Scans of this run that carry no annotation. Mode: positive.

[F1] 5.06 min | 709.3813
# LARGE [over 15%]
292.1188
# SMALL [up to 15%]
126.0912, 180.1028, 257.1644, 264.1216, 290.0996, 293.1232, 294.1279, 301.1583, 343.1723, 344.1731, 345.1806, 416.2230, 417.2008, 418.1446, 468.2550, 469.2602, 470.2674, 593.3281, 594.3425, 595.3465, 596.3533, 707.3948

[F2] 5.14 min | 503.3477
# LARGE [over 15%]
467.3286, 468.3265, 485.3388, 486.3415, 487.3842, 503.3488
# SMALL [up to 15%]
126.0904, 129.1031, 130.0857, 133.0615, 133.1033, 135.1184, 147.1154, 161.1333, 168.1017, 173.1335, 187.1509, 197.1323, 203.1453, 205.1580, 211.1489, 255.1893, 315.1772, 335.1082, 396.2928, 397.2726, 398.2016, 405.3153, 425.3137, 469.3376, 471.3189, 484.3056, 488.3514, 488.3968

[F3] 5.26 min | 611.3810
# LARGE [over 15%]
194.1180, 319.2019
# SMALL [up to 15%]
134.0976, 195.1212, 202.0836, 313.1533, 320.2082, 325.1549

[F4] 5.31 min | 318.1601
# LARGE [over 15%]
180.1021, 206.0493, 224.0603
# SMALL [up to 15%]
120.0801, 121.0914, 126.0932, 132.0085, 135.1168, 138.0923, 147.1187, 162.0938, 181.1051, 204.0333, 207.0531, 218.1896, 222.0433, 225.0635, 236.0585, 242.0702

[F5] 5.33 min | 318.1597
# LARGE [over 15%]
138.0923, 180.1025, 206.0486, 224.0621, 242.0695
# SMALL [up to 15%]
121.0879, 136.1113, 162.0930, 180.0705, 181.1071, 183.1096, 188.0371, 204.0344, 207.0517, 218.1904, 222.0437, 240.0536

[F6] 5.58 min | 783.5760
# LARGE [over 15%]
309.2585, 337.2535, 355.2640, 356.2673, 373.2743, 374.2778, 391.2849
# SMALL [up to 15%]
145.1014, 310.2621, 327.2688, 338.2568, 357.2751, 375.2809, 392.2884

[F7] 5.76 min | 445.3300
# LARGE [over 15%]
443.3201, 445.3273
# SMALL [up to 15%]
137.1342, 145.1003, 157.1041, 169.0998, 171.1198, 173.0990, 215.1849, 411.2849, 425.2683, 425.3185

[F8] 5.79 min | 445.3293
# LARGE [over 15%]
443.3137, 445.3290
# SMALL [up to 15%]
169.1034, 177.0896, 199.1494, 411.2943, 425.3169, 426.3266

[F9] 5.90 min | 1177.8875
# LARGE [over 15%]
357.2799, 358.2831, 375.2900, 785.5930
# SMALL [up to 15%]
339.2693, 359.2859, 376.2935, 767.5822, 786.5959

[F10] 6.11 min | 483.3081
# LARGE [over 15%]
149.0961, 333.2418, 483.3081
# SMALL [up to 15%]
147.1151, 150.0967, 334.2408

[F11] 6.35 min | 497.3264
# LARGE [over 15%]
333.2404, 497.3255
# SMALL [up to 15%]
165.0914, 334.2518, 337.2700, 495.2544, 495.3418

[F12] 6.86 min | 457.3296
# LARGE [over 15%]
397.2409, 415.2540, 433.2613, 455.3155, 457.3286
# SMALL [up to 15%]
133.0991, 135.1181, 145.1039, 149.0953, 161.1310, 165.0927, 187.1483, 359.2990, 398.2471, 399.3267, 416.2582, 434.2659, 451.2762

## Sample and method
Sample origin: Homo sapiens
MS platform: maXis
Preparation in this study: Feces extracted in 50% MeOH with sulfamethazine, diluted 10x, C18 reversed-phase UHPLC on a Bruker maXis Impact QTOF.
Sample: material: feces; clinical group: HIV infection with opioid and methamphetamine addiction; extract: 50% methanol; treatment: no buffer; method: C18 RP-UHPLC, Bruker maXis Impact
Title: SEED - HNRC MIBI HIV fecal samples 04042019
